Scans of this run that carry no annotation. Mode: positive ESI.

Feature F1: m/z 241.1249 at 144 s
STRONG [>50%]: 123.081 132.099 143.105 181.168 197.126 213.075 221.059 223.112
MEDIUM [15-50%]: 92.916 99.042 109.063 110.075 123.924 129.064 151.037 151.074 155.107 167.106 189.088 195.098 198.128 205.116 206.038 207.136 215.117 223.141 225.107 225.131 239.091
WEAK [<15%]: 177.088 180.925 206.089 224.135

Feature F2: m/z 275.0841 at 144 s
STRONG [>50%]: 129.068 159.091 202.086 203.089
MEDIUM [15-50%]: 115.052 130.061 133.081 139.056 141.091 143.119 146.055 153.086 156.078 167.075 183.099 185.125 194.115 199.118 205.005 207.030 212.098 217.077 223.099 225.134 228.067 231.091 231.118 237.003 237.065 238.120 240.074 241.136 242.073 257.144 258.081 273.114

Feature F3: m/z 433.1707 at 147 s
STRONG [>50%]: 110.071 111.071 115.088 119.048 123.043 151.040 163.987 173.080 184.067 209.137 211.006 211.160 225.047 226.120 229.120 231.082 237.074 246.134 273.114 284.118 285.869 300.175 302.133 302.178 341.116 342.205 355.106 360.145 371.081 371.127 373.085 387.188 415.254 416.894 417.170 430.295

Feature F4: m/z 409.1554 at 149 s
STRONG [>50%]: 97.028 106.031 107.048 109.024 118.963 124.038 125.049 133.047 160.074 162.076 168.108 183.051 190.083 191.975 199.037 210.998 223.093 250.073 256.143 260.027 278.167 280.054 286.044 295.111 296.090 309.133 317.712 347.193 362.097 373.146 390.158 393.199 401.705 403.162 406.248 407.268

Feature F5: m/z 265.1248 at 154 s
STRONG [>50%]: 162.985 193.059 193.083 242.084 249.114
MEDIUM [15-50%]: 101.892 102.047 123.037 130.079 139.077 144.136 157.101 158.063 158.993 162.822 167.083 167.109 187.108 189.129 190.083 195.084 202.036 203.103 205.088 209.106 218.131 220.122 227.076 227.106 227.130 229.141 236.088 238.968 245.123 245.167 251.081

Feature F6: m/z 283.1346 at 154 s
STRONG [>50%]: 251.085 265.141 281.137
MEDIUM [15-50%]: 115.054 120.075 125.094 125.836 127.083 130.066 137.136 146.060 147.077 156.080 165.088 174.069 202.152 211.895 221.115 223.105 225.110 227.073 232.103 234.169 242.078 242.281 243.077 244.230 247.125 248.230 250.940 251.123 263.082 268.197 269.104 281.188

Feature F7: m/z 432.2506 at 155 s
STRONG [>50%]: 415.254
MEDIUM [15-50%]: 82.060 124.037 157.993 328.201 330.154 389.687 397.210 429.227
WEAK [<15%]: 124.996 133.086 136.076 157.067 203.044 228.055 243.133 249.120 252.159 258.074 259.226 263.095 265.096 279.126 296.230 309.196 327.201 349.095 356.116 388.172 395.249 399.148 407.252 413.247 416.279 419.193 427.468

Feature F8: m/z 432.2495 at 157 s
STRONG [>50%]: 415.254
MEDIUM [15-50%]: 327.197 416.257
WEAK [<15%]: 124.992 131.048 141.103 157.019 175.073 177.110 197.107 211.134 221.147 229.075 239.164 249.055 250.093 254.118 266.944 267.129 289.000 299.169 300.041 317.088 333.155 335.094 341.080 343.130 345.153 345.664 366.157 371.231 371.266 383.957 402.092 414.667 430.201

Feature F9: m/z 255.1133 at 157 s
STRONG [>50%]: 195.099
MEDIUM [15-50%]: 194.998
WEAK [<15%]: 85.903 99.981 106.867 107.085 110.950 113.054 128.063 131.101 162.112 163.076 163.112 165.123 167.070 167.152 175.005 181.118 193.121 196.111 210.048 217.051 219.111 219.208 219.231 221.115 225.104 229.072 234.821 235.059 235.093 235.123 237.154 253.111 253.155

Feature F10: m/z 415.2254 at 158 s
STRONG [>50%]: 133.085 215.139 230.118 243.078 274.171 314.104 316.118 328.197 357.138 358.916 369.137 395.238 410.032 413.218 413.257 413.474 413.710
MEDIUM [15-50%]: 143.115 172.134 202.112 212.005 224.138 253.139 257.093 261.165 265.106 270.143 278.086 285.193 324.140 371.146 378.873 401.230 402.739 411.213 412.203

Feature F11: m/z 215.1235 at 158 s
STRONG [>50%]: 154.123 172.134
MEDIUM [15-50%]: 87.957 106.867 109.097 111.111 112.114 125.988 127.925 137.087 143.015 151.113 155.132 167.065 168.080 169.095 170.119 171.117 173.135 174.987 179.107 193.094 197.125 198.134

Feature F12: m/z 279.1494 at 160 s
STRONG [>50%]: 120.080
MEDIUM [15-50%]: 102.045 123.130 128.061 132.098 144.045 154.122 166.053 166.087 169.922 173.099 177.022 177.971 178.093 186.098 216.134 217.083 225.101 225.152 231.116 232.136 233.065 233.112 233.147 236.101 259.136 261.168 262.140 271.784 277.135
WEAK [<15%]: 107.044 149.024 158.111 163.084 170.093 221.086

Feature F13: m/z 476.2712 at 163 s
STRONG [>50%]: 459.277
MEDIUM [15-50%]: 123.081 133.089 279.043 309.187 405.094 439.179 460.282 461.288
WEAK [<15%]: 115.052 115.088 121.063 125.845 173.117 175.097 191.077 226.088 230.117 242.048 251.082 251.142 257.176 265.165 298.674 353.224 354.248 367.155 373.220 392.729 415.250 416.257 446.369 450.152 459.383 462.202 474.190

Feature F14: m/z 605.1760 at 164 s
STRONG [>50%]: 141.058 141.965 206.999 225.131 233.095 332.073 347.153 486.059 491.272 494.683 544.606 601.531 602.209 602.710 603.205 603.309
MEDIUM [15-50%]: 135.038 155.068 177.054 196.106 225.081 235.761 241.121 249.116 250.134 293.053 320.923 406.180 485.585 521.187 525.284 525.800 562.698 569.255 572.812 587.306

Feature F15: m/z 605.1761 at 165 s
STRONG [>50%]: 133.058 243.152 250.110 311.180 323.144 405.186 485.226 496.091 521.746 556.555 602.218 603.357
MEDIUM [15-50%]: 136.078 146.065 176.065 235.113 267.165 277.095 293.043 317.102 325.108 328.125 446.684 467.251 474.233 488.761 491.056 497.693 562.665 565.790 573.308 587.865 598.601 601.272 603.226 603.539

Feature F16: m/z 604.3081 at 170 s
STRONG [>50%]: 587.330
MEDIUM [15-50%]: 123.044 133.085 135.086 151.038 197.052 233.071 246.000 262.121 287.148 295.156 299.159 300.338 302.127 365.168 392.036 422.112 427.148 437.241 459.681 518.003 518.148 531.281 532.309 532.566 568.805 569.316 577.098 584.690 585.624 588.333 589.339 589.585 592.822 596.763 600.965

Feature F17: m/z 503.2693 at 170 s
STRONG [>50%]: 177.112 181.051
MEDIUM [15-50%]: 123.083 124.043 129.099 131.069 133.086 139.072 143.115 170.093 175.089 181.019 181.118 185.074 221.083 221.139 224.102 247.122 265.136 265.164 267.154 303.092 309.189 323.101 351.098 353.717 357.105 365.148 394.396 404.918 414.432 467.867 477.241 478.472 480.952 483.093

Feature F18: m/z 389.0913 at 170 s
STRONG [>50%]: 107.046 111.116 112.053 135.042 137.085 149.024 149.097 151.099 160.021 175.121 181.041 183.065 190.067 207.096 210.152 225.143 229.084 231.055 254.150 256.156 257.170 295.193 298.079 298.169 314.799 327.189 330.053 344.104 345.198 351.191 387.153
MEDIUM [15-50%]: 162.066 281.134 285.143 321.162 361.121

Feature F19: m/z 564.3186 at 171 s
STRONG [>50%]: 547.330 548.335
MEDIUM [15-50%]: 116.032 127.971 129.098 133.083 134.091 161.095 162.069 167.076 177.117 181.062 195.112 222.143 227.106 239.159 299.166 307.198 321.133 323.148 365.095 386.116 391.028 394.202 423.716 441.267 464.850 485.261 508.674 514.476 525.056 552.562 555.550 557.330 559.898 562.562

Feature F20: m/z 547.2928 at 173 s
STRONG [>50%]: 177.111 181.051 221.142 545.203
MEDIUM [15-50%]: 107.913 133.085 163.944 167.936 175.100 219.131 221.059 222.146 239.152 299.156 307.151 309.185 309.995 328.075 353.216 363.056 364.156 365.232 388.133 388.886 418.204 450.229 455.217 456.891 463.208 502.067 502.112 503.906 505.878 506.281 510.854 527.001

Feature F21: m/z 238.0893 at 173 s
STRONG [>50%]: 121.082 128.058 146.034 164.033 191.108 192.101 193.083 208.100 220.087 230.043
MEDIUM [15-50%]: 120.083 122.096 141.091 148.083 163.104 181.056 187.074 193.104 197.116 200.066 207.108 219.143 223.058
WEAK [<15%]: 166.081

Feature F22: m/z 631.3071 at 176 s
STRONG [>50%]: 133.086 155.070 181.052 267.178 351.175 367.179 369.183 394.222 491.259 512.537 527.888 542.541 543.320 557.678 601.678 619.340 623.293 625.367 629.303 629.644
MEDIUM [15-50%]: 111.055 129.100 133.104 177.027 199.054 212.101 287.149 309.091 323.148 326.128 459.972 569.298 581.802 589.078 617.969 622.886

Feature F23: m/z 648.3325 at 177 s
STRONG [>50%]: 631.352
MEDIUM [15-50%]: 261.136 381.190 538.479 632.351
WEAK [<15%]: 99.044 113.056 145.057 152.064 177.114 207.065 211.076 227.172 230.789 267.158 268.161 273.095 283.150 287.147 294.196 301.078 305.162 307.163 312.160 347.112 375.203 380.428 457.112 474.177 525.280 540.055 587.344 592.861 602.577 628.107 633.362

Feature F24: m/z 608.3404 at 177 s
STRONG [>50%]: 591.362
MEDIUM [15-50%]: 98.022 133.049 133.088 149.095 170.085 212.110 214.105 221.147 253.089 341.194 349.174 357.138 368.216 369.251 407.208 412.724 450.241 494.475 506.343 506.867 523.107 546.540 587.895 592.369 601.141 605.252 606.230
WEAK [<15%]: 162.029 223.079 307.969 314.221 399.105 423.114 596.841 605.687

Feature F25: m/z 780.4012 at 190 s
STRONG [>50%]: 130.050 298.158 299.169 407.205 408.683 409.219 437.238 468.134 495.263 590.248 602.908 646.626 646.646 678.396 687.152 702.654 737.744 751.144 764.423
MEDIUM [15-50%]: 123.041 134.830 155.068 163.079 207.062 216.043 231.085 255.090 271.105 283.175 367.094 405.154 411.177 601.302 641.615 651.146 777.452

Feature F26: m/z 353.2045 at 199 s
STRONG [>50%]: 351.177
MEDIUM [15-50%]: 78.031 87.983 121.060 181.046 197.124 203.027 217.165 218.178 223.147 230.109 239.089 253.101 258.096 261.036 264.093 280.162 282.310 283.013 285.039 293.098 299.035 305.109 310.205 327.110 329.088 333.980 334.209 335.155 335.207 337.163 337.236 337.375 351.221
WEAK [<15%]: 183.871 313.287

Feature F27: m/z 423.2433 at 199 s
STRONG [>50%]: 348.771 406.745 414.772 417.738 421.225
MEDIUM [15-50%]: 123.041 125.083 127.110 133.091 135.082 137.064 155.073 160.132 181.064 205.060 207.136 210.117 221.006 227.142 291.193 295.194 298.165 317.095 347.142 371.204 377.104 387.263 404.138 406.189 406.225 406.253 407.272 408.144 415.231 415.272 418.246

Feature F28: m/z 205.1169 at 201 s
STRONG [>50%]: 178.120
MEDIUM [15-50%]: 104.903 112.047 119.855 122.105 125.984 149.085 153.880 164.814 178.160 179.122 193.096 199.043
WEAK [<15%]: 118.138 138.061 141.018 145.928 168.090 175.044 176.993 200.139

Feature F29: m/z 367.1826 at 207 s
STRONG [>50%]: 99.044 171.104 174.072 195.093 207.073 212.141 222.090 251.126 270.084 291.164 301.926 307.186 319.367 357.056 364.247 365.153 365.195
MEDIUM [15-50%]: 158.091 177.123 185.095 205.116 241.912 259.037 265.175 269.148 278.950 282.056 292.199 293.118 309.126 309.175 310.179 324.039 331.117 331.184 357.665

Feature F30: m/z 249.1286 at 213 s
STRONG [>50%]: 139.117 213.113 247.131
MEDIUM [15-50%]: 91.052 108.039 128.070 147.125 175.076 191.101 196.086 197.124 201.120 204.072 205.185 216.049 220.131 232.079 233.153 233.223
WEAK [<15%]: 174.106 246.781

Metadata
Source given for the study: Homo sapiens
Instrument: maXis
Preparation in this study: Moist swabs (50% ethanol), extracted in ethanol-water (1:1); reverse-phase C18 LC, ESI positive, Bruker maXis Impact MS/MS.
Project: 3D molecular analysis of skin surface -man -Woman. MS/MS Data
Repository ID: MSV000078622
